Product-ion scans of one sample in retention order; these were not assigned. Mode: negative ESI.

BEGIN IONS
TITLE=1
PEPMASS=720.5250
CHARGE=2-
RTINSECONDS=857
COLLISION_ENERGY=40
99.9246 13
115.9192 100
116.9270 6
408.3094 3
464.2845 15
672.5007 8
702.5140 7
720.5253 25
824.1509 3
1135.0370 3
END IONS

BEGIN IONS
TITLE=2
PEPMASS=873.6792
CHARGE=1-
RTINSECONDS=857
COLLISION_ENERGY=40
61.9868 100
78.9574 16
786.6199 3
813.6856 6
END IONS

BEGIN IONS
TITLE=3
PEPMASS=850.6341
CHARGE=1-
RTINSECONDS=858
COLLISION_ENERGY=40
59.0122 5
78.9575 29
107.9990 3
140.0103 10
168.0415 5
246.0968 4
259.2440 4
303.2328 100
367.3600 54
564.4096 9
749.9727 4
790.5425 4
800.6791 7
850.6360 36
END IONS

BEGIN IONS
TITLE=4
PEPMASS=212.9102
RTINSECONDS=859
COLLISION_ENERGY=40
68.9942 5
112.9842 4
116.9944 4
118.9228 100
173.0015 3
192.9902 8
212.9104 24
END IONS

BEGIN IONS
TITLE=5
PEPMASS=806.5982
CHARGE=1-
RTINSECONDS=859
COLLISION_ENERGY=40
115.9193 100
116.9272 4
158.9744 27
END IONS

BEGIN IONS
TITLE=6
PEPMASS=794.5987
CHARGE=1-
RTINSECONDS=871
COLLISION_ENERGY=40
115.9193 100
116.9275 3
158.9744 24
END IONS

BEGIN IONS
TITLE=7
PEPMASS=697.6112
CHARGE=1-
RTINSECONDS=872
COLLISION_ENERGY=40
61.9868 100
END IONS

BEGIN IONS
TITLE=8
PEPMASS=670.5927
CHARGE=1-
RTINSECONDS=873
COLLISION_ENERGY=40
72.9096 99
80.0510 74
240.1494 100
313.9565 88
348.3139 83
375.1810 99
400.3989 83
END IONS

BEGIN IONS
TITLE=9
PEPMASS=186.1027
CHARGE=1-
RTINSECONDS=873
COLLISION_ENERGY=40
61.9868 15
99.9241 11
100.9445 13
101.9224 4
115.9193 100
116.9193 3
116.9945 4
127.8880 5
142.8970 4
145.0757 6
158.8913 3
170.0720 17
186.1028 92
END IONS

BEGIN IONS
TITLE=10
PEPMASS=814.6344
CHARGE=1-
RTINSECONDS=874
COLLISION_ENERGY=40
78.9575 19
140.0109 4
193.9743 3
241.1259 3
267.2325 5
281.2482 100
353.3444 32
550.3902 6
814.6371 20
END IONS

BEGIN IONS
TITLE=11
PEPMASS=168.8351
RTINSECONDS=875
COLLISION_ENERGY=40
60.0633 2
71.0486 3
92.9944 5
100.9448 4
115.9193 3
120.9893 5
123.0793 2
125.0598 4
125.0959 7
128.9946 5
146.1149 2
148.9838 3
149.0012 4
168.8353 100
END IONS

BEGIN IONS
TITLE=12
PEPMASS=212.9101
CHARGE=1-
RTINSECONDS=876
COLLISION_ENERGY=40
68.9942 4
112.9840 3
118.9229 100
192.9902 3
212.9105 26
END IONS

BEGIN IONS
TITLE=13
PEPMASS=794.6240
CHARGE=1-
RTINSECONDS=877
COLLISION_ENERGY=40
99.9313 20
99.9946 21
115.9192 100
158.9751 30
204.7599 22
281.9982 22
298.1444 22
368.3157 21
453.4142 25
779.6094 25
794.6231 26
END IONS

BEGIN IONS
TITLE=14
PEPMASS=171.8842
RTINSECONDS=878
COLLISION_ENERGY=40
61.9868 66
125.8911 100
171.8846 5
END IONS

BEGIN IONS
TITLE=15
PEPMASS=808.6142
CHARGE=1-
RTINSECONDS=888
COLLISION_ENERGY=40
115.9194 100
158.9745 24
END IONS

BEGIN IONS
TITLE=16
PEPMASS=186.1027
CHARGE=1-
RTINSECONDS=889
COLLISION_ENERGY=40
66.0223 2
92.9945 3
115.9195 9
116.9947 6
120.9883 3
140.0807 2
142.8969 5
145.0758 4
158.8920 3
166.9914 4
170.0715 20
186.1027 100
END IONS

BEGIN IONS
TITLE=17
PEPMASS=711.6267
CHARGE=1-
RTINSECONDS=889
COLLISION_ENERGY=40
61.9868 100
END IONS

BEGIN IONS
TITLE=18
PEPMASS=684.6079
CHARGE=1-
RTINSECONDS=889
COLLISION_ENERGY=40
70.8773 74
77.0926 76
83.8901 74
95.9366 67
156.8624 78
224.1943 84
483.9548 99
493.2913 84
523.8069 100
542.3492 89
673.3011 92
END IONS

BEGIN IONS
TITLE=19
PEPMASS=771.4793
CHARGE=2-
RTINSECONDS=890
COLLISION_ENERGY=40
152.9947 28
279.2327 100
280.2366 9
283.2439 12
327.2329 33
328.2364 3
415.2264 25
463.2272 9
799.5009 3
1215.7278 8
1216.7418 5
END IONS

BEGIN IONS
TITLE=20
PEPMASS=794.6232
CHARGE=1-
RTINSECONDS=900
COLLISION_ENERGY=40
69.0757 14
145.0638 7
173.0599 8
191.0707 10
204.0421 26
218.0582 10
219.0664 89
220.0754 6
233.0817 15
248.1061 8
287.1300 9
635.4242 6
779.5993 62
794.6228 100
END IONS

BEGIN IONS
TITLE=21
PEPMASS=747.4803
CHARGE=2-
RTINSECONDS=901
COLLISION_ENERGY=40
152.9947 17
279.2326 100
280.2363 8
283.2420 4
327.2332 11
415.2266 20
1215.7283 3
END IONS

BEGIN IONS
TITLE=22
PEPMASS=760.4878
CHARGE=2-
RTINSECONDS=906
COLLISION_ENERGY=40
152.9946 32
279.2327 100
280.2365 18
283.2424 4
305.2482 38
306.2519 9
327.2326 19
415.2263 17
441.2435 10
463.2278 6
628.5256 4
1193.7366 5
END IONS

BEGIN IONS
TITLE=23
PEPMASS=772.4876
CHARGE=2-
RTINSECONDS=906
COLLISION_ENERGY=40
152.9947 37
240.6349 6
279.2326 100
280.2346 10
281.2484 67
283.2430 18
327.2329 48
329.2488 10
415.2254 27
417.2427 10
463.2263 18
536.7598 6
812.7347 6
1217.7462 9
END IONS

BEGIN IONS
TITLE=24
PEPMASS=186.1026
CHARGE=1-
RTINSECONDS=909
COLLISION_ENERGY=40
70.0569 4
84.9026 4
95.0233 4
104.9585 4
142.8971 5
145.0756 5
158.8916 5
166.9910 4
170.0711 16
186.1028 100
END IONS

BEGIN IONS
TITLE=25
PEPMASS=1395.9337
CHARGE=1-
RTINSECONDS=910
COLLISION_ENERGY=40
96.9680 6
152.9946 45
227.2014 28
253.2173 3
279.2324 91
363.1965 4
415.2262 24
433.2357 6
643.4359 35
695.4673 35
751.4932 3
779.4302 4
831.4600 4
1395.9326 100
END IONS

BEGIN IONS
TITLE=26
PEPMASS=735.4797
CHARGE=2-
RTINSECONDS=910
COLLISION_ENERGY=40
152.9948 18
279.2325 100
280.2367 7
303.2328 21
415.2266 20
439.2231 3
1191.7355 4
END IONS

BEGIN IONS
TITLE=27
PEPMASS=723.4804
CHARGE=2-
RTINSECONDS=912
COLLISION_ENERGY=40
152.9947 14
279.2325 100
280.2361 19
415.2264 16
416.2299 4
1167.7279 3
END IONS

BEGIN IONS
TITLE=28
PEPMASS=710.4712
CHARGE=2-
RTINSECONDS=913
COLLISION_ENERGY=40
108.7497 4
115.9530 4
149.2552 4
152.9948 19
253.2177 36
279.2328 100
280.2370 9
389.2144 5
415.2242 16
471.9146 5
581.5687 4
754.7194 4
1141.6848 5
1395.0046 5
END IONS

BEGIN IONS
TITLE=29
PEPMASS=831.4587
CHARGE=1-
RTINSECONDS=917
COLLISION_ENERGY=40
65.9233 5
78.9574 95
152.9949 30
205.7551 7
279.2327 100
332.9118 6
398.0161 6
403.9457 8
414.8435 7
415.2273 22
494.7544 7
695.4719 20
771.6439 11
831.4603 80
END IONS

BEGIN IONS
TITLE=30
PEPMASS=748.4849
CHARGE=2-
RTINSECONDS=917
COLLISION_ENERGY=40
152.9947 27
279.2326 100
280.2359 12
281.2483 44
282.2520 3
283.2431 4
327.2331 11
329.2480 4
415.2263 21
417.2411 3
463.2269 5
END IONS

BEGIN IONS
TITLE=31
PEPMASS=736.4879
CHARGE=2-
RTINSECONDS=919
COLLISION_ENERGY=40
152.9947 19
279.2324 100
280.2358 21
305.2485 33
306.2515 7
415.2265 19
416.2291 4
441.2399 3
END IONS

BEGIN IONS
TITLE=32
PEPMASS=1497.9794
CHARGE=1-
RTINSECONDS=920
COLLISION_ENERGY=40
152.9946 49
279.2323 88
281.2483 26
415.2265 30
417.2421 6
433.2361 9
695.4672 7
697.4832 36
743.4679 34
745.4827 7
799.4938 4
833.4753 4
879.4593 4
1497.9819 100
END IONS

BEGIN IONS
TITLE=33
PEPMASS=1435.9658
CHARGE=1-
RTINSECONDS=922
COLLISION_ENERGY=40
152.9948 43
267.2331 30
279.2326 90
403.2268 4
415.2266 26
433.2361 7
683.4675 39
695.4671 35
739.4966 3
831.4683 4
1435.9657 100
END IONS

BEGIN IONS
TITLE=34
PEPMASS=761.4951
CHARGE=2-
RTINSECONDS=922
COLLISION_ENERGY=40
152.9948 29
279.2325 100
280.2370 8
281.2481 5
283.2427 9
305.2485 4
307.2638 63
308.2698 5
327.2333 18
415.2276 24
443.2584 5
463.2244 5
1196.7709 4
1215.7115 5
END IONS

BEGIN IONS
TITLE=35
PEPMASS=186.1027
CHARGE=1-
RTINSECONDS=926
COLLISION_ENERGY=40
99.9241 5
116.9941 8
142.8970 4
145.0757 4
149.0586 3
170.0712 14
184.0432 4
186.1027 100
END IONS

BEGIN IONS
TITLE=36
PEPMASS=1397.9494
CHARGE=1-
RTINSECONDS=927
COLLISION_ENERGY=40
96.9682 5
152.9947 45
227.2016 36
253.2187 5
279.2326 62
281.2484 21
363.1959 9
415.2257 15
643.4356 22
645.4528 7
695.4678 8
697.4834 24
779.4347 4
1397.9496 100
END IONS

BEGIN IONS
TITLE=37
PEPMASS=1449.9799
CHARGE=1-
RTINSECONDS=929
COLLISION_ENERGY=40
152.9947 41
279.2322 91
281.2484 18
415.2266 26
417.2419 3
433.2362 7
695.4677 37
697.4831 36
751.4938 3
753.5092 3
831.4601 4
833.4763 4
1449.9819 100
END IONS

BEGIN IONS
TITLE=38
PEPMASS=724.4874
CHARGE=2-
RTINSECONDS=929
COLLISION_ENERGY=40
152.9948 16
279.2326 100
280.2364 9
281.2483 40
282.2520 3
415.2267 21
417.2422 3
1169.7463 4
END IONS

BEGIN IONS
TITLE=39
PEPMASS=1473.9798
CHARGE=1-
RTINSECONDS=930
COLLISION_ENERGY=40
152.9946 35
279.2325 63
280.2372 3
281.2481 12
303.2312 3
305.2489 4
415.2267 19
417.2415 3
433.2359 5
695.4670 13
697.4835 16
719.4681 15
721.4832 14
1473.9801 100
END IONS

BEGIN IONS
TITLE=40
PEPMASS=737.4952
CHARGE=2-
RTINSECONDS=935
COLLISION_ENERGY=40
152.9947 20
279.2325 100
280.2359 8
281.2487 15
305.2481 9
307.2641 33
415.2265 19
737.4974 3
1195.7698 4
END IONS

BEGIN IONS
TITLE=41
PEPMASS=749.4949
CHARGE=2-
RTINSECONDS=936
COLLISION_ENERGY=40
152.9948 24
279.2328 64
280.2387 5
281.2481 100
282.2520 10
283.2436 5
327.2343 13
415.2280 19
417.2439 14
463.2315 6
659.6691 5
749.5002 6
1154.2145 5
1480.8680 6
END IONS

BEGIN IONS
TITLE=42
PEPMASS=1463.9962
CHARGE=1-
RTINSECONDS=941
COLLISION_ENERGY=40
152.9947 43
279.2325 90
295.2635 15
415.2264 24
431.2576 3
433.2368 7
695.4669 31
697.4793 5
709.4815 4
711.4982 27
751.4972 3
831.4626 3
1463.9980 100
END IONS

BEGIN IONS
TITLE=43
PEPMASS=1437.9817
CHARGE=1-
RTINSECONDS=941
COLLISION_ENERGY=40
152.9948 44
267.2333 26
279.2326 65
281.2480 19
403.2258 6
415.2252 17
433.2379 3
683.4682 22
685.4831 14
695.4673 13
697.4814 21
739.4911 3
821.2480 3
1437.9821 100
END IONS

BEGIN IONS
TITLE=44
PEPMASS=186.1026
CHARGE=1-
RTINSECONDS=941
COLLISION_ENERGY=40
116.9945 5
145.0758 4
170.0712 18
180.1813 3
186.1028 100
END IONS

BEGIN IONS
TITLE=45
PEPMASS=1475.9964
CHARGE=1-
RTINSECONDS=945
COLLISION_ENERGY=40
152.9947 36
279.2326 57
281.2483 17
305.2485 4
307.2639 5
415.2264 17
417.2414 4
433.2354 4
695.4675 15
697.4827 13
699.4958 2
721.4827 13
723.4991 14
1475.9952 100
END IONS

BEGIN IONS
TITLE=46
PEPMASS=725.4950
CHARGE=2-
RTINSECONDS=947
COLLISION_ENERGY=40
152.9946 20
279.2327 81
280.2362 10
281.2484 100
282.2516 7
415.2269 22
417.2397 11
725.5019 6
1169.7382 6
END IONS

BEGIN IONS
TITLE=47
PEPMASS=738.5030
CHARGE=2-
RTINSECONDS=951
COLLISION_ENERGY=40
146.2016 3
152.9946 26
279.2324 100
280.2358 10
281.2481 49
307.2639 41
308.2671 6
309.2795 13
415.2259 23
417.2426 5
443.2538 4
1197.7744 5
END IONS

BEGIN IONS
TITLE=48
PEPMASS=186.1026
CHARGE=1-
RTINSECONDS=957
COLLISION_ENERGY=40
99.9242 4
102.9409 4
115.9192 11
116.9948 4
127.8877 4
170.0719 22
184.0430 6
186.1027 100
END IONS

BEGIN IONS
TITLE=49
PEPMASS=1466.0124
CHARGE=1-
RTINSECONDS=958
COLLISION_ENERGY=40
152.9947 37
279.2326 62
281.2484 17
295.2640 16
415.2267 17
417.2425 3
431.2580 3
433.2349 6
697.4835 29
711.4988 27
767.5305 3
833.4778 4
847.4905 3
1466.0123 100
END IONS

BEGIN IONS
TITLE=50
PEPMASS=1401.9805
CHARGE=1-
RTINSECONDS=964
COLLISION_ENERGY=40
96.9680 5
152.9946 40
255.2330 72
279.2326 16
281.2480 16
391.2269 15
409.2364 5
417.2407 3
671.4681 31
673.4833 34
727.4929 3
729.5113 3
807.4542 2
1401.9805 100
END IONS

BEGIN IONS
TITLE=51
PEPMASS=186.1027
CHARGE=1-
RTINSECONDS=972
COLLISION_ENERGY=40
61.9868 7
64.0955 3
70.0610 5
99.9244 6
115.9193 54
116.9943 10
127.8879 5
142.8971 7
145.0759 5
158.8913 4
170.0714 15
184.0420 4
186.1027 100
END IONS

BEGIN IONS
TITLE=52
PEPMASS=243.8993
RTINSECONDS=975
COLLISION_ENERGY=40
61.9868 100
115.9194 43
158.9745 7
197.9059 19
243.8997 23
END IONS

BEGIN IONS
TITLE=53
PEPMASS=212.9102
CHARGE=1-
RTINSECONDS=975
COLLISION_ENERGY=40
68.9941 4
112.9840 4
118.9229 100
192.9895 4
212.9104 26
END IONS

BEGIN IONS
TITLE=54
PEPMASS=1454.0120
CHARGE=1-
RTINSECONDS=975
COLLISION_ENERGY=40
152.9947 41
255.2333 7
279.2325 37
280.2363 5
281.2480 45
282.2525 5
283.2654 5
415.2264 8
417.2420 9
697.4835 25
698.4848 7
699.4966 22
753.5029 3
1454.0109 100
END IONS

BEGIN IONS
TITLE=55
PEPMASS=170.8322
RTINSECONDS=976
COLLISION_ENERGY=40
59.9943 1
61.9868 18
69.9661 2
92.9942 7
102.9979 2
104.9944 10
120.9895 2
124.8934 2
127.0751 2
130.9935 2
142.9913 4
150.9995 2
170.8323 100
END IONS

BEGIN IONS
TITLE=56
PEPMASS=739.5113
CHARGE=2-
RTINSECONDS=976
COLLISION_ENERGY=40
152.9949 26
255.2332 6
279.2325 100
280.2352 15
281.2485 76
282.2519 8
283.2658 6
307.2639 22
308.2668 6
309.2799 41
311.2959 5
415.2262 24
417.2427 9
1199.7906 6
END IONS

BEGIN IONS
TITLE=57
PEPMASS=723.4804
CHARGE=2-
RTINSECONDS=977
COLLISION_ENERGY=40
152.9947 26
279.2325 100
280.2355 12
283.2638 24
303.2334 4
415.2274 17
419.2596 9
592.3714 3
877.8760 3
1167.7310 3
END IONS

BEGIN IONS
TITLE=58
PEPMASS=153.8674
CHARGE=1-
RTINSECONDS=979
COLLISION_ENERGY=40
61.9867 3
153.8676 100
END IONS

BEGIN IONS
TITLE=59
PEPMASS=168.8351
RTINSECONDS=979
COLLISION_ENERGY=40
88.9008 2
89.0787 2
92.9943 5
115.9198 5
125.0590 3
125.0955 6
128.9947 6
134.8644 3
148.9841 4
149.0016 4
168.8352 100
END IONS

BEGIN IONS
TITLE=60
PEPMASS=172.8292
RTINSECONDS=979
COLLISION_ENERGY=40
57.0328 4
59.0121 3
61.9868 19
83.0485 4
85.0278 3
87.0071 8
104.9942 12
111.0801 20
127.8721 5
129.0910 5
132.9892 10
152.9953 9
155.0336 6
172.8298 100
END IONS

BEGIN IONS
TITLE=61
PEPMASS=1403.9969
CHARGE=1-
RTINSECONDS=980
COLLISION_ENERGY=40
96.9681 5
152.9947 41
255.2332 86
281.2481 33
391.2278 17
409.2375 5
417.2414 4
673.4831 61
729.5098 6
809.4794 6
1403.9966 100
END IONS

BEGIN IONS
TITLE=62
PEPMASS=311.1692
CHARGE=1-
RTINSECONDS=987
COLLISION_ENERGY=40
69.0746 2
183.0114 47
197.0273 4
202.9924 2
216.0085 2
250.9940 1
271.0013 2
290.9844 2
311.1687 100
END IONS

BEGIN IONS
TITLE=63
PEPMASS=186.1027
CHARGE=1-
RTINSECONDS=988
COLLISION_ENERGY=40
57.9740 3
61.9868 12
99.9243 6
100.9446 12
115.9193 100
116.9193 5
116.9269 4
116.9944 3
127.8883 7
158.8914 4
170.0713 12
186.1027 56
END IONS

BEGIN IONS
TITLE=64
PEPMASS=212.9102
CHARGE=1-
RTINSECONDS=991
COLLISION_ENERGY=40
68.9940 5
112.9840 4
118.9228 100
192.9907 3
212.9104 23
END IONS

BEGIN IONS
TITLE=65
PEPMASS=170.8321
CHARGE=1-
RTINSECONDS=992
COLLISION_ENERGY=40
61.9868 26
68.9942 1
70.0132 1
82.9578 1
92.9943 6
104.9941 6
120.9892 3
124.8934 4
125.8908 2
126.8801 1
130.9935 1
142.9916 6
170.8323 100
END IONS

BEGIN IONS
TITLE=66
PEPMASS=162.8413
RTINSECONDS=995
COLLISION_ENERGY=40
61.9870 7
91.0176 5
92.9941 36
94.9933 12
114.9991 3
115.9197 5
116.9195 100
118.9237 4
118.9912 20
119.0133 4
119.0493 5
130.8672 3
142.9918 15
162.8414 83
END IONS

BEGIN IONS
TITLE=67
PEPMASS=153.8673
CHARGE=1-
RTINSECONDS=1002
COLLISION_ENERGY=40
60.7768 1
61.9867 7
69.2577 3
69.2610 2
95.3264 1
153.8675 100
END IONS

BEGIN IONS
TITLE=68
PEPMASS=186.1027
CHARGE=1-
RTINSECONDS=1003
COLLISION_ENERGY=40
57.9741 4
61.9868 13
99.9240 4
100.9447 8
115.9193 100
116.9194 4
127.8882 4
186.1027 27
END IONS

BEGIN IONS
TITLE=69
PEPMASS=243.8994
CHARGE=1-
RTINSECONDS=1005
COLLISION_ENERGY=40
61.9868 100
115.9193 18
158.9744 3
197.9057 21
243.8997 24
END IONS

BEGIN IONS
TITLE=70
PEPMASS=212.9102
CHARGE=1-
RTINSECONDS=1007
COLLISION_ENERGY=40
68.9941 4
112.9841 4
118.9228 100
192.9895 3
212.9104 25
END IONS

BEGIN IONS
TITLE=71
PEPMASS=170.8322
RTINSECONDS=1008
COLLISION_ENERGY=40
61.9868 22
68.9936 2
70.0170 2
92.9942 9
104.9942 12
124.8936 3
125.8908 2
127.0754 3
130.9933 3
142.9914 10
144.0192 3
145.9207 2
170.8323 100
END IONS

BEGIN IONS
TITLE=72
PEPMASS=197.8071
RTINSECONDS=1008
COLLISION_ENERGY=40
61.9868 100
160.8411 14
162.8381 38
197.8074 21
END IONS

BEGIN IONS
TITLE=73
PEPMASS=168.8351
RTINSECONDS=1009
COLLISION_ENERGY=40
55.9811 3
92.9944 6
104.9945 4
120.9892 6
123.1297 4
125.0960 6
128.9946 9
146.1637 3
148.9842 5
149.0018 4
168.8352 100
END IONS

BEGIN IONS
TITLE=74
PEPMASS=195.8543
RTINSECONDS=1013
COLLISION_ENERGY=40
61.9868 100
99.9243 3
149.8572 7
160.8411 35
195.8531 6
END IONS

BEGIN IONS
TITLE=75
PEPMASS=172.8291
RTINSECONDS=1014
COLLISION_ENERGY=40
61.9868 18
83.0487 3
87.0072 3
104.9941 3
111.0436 3
111.0803 10
126.8895 2
127.8722 3
128.8799 4
129.0543 2
129.0908 2
132.9894 2
155.0333 2
172.8298 100
END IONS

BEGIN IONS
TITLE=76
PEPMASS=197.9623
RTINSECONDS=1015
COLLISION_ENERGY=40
61.9868 100
68.9942 12
99.9243 3
103.9751 26
112.9841 13
160.8411 4
162.8381 13
END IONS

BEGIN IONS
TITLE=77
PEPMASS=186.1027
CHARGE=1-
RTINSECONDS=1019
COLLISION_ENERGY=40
61.9868 14
99.9246 4
100.9444 8
115.9193 100
116.9193 4
116.9271 3
127.8880 4
170.0716 6
186.1028 27
END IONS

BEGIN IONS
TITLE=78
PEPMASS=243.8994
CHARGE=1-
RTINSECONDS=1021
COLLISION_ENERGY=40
61.9868 100
115.9193 13
197.9058 22
243.8998 26
END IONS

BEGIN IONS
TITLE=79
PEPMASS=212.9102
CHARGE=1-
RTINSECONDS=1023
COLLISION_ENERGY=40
68.9942 4
112.9841 5
118.9229 100
192.9900 3
212.9104 23
END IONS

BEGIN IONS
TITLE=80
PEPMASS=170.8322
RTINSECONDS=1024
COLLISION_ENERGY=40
61.9868 26
92.9942 11
104.9946 13
120.9886 4
124.8929 4
125.8907 3
127.0750 4
130.9930 2
142.9912 9
151.0008 3
170.8323 100
END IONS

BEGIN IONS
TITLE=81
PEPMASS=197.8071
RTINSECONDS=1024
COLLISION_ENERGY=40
61.9868 100
160.8410 20
162.8381 58
197.8072 30
END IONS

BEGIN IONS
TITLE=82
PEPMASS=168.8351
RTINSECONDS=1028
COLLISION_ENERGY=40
63.0011 3
92.9943 5
110.0482 2
115.9196 6
120.9893 6
125.0961 8
128.9945 6
148.9845 4
149.0010 4
155.8940 3
168.8353 100
END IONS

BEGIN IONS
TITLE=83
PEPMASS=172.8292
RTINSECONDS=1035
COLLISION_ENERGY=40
57.0330 2
61.9868 24
83.0489 3
87.0073 3
104.9943 5
111.0434 3
111.0801 9
126.8896 3
127.8724 4
128.8798 5
129.0544 2
132.9894 3
152.9956 4
172.8298 100
END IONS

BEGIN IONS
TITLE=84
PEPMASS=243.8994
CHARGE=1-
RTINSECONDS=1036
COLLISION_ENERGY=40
61.9868 100
115.9193 17
197.9057 20
243.8997 22
END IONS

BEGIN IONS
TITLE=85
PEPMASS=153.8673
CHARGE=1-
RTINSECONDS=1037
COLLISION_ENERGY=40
51.9129 1
61.9868 7
153.8676 100
END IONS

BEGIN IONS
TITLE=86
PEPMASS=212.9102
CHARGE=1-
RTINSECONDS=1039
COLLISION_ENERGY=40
68.9940 4
112.9844 5
118.9228 100
192.9895 4
212.9104 28
END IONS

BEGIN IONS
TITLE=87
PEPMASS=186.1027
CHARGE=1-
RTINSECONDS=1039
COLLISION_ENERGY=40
57.9741 4
61.9868 13
99.9243 8
100.9448 13
115.9194 100
116.9196 7
116.9941 4
125.0957 4
142.8969 4
145.0753 6
158.8925 7
170.0714 17
184.0426 5
186.1030 81
END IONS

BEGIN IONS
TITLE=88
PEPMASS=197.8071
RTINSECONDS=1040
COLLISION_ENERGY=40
61.9868 100
160.8411 38
162.8381 100
197.8073 60
END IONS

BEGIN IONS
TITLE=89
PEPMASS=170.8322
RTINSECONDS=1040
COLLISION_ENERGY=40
61.9869 23
69.8978 6
92.9943 9
102.9984 3
104.9944 17
120.9892 6
130.9936 3
142.9914 12
151.0008 4
170.8323 100
END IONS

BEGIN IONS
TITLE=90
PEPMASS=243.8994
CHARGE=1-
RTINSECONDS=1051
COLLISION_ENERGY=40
61.9868 100
115.9193 9
197.9057 22
243.8998 26
END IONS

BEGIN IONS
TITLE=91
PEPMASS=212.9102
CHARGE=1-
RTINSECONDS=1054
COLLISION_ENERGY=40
68.9941 4
112.9842 5
118.9229 100
192.9898 5
212.9106 26
END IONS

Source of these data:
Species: Mus musculus
MS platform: Thermo Q Exactive Plus Orbitrap
Time: 2 weeks post-surgery
Material: heart
Genotype: Fgf21 floxed control (wild type)
Treatment: transverse aortic constriction
Method: negative ion mode, reversed phase C18
Sample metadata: surgery: TAC
Study: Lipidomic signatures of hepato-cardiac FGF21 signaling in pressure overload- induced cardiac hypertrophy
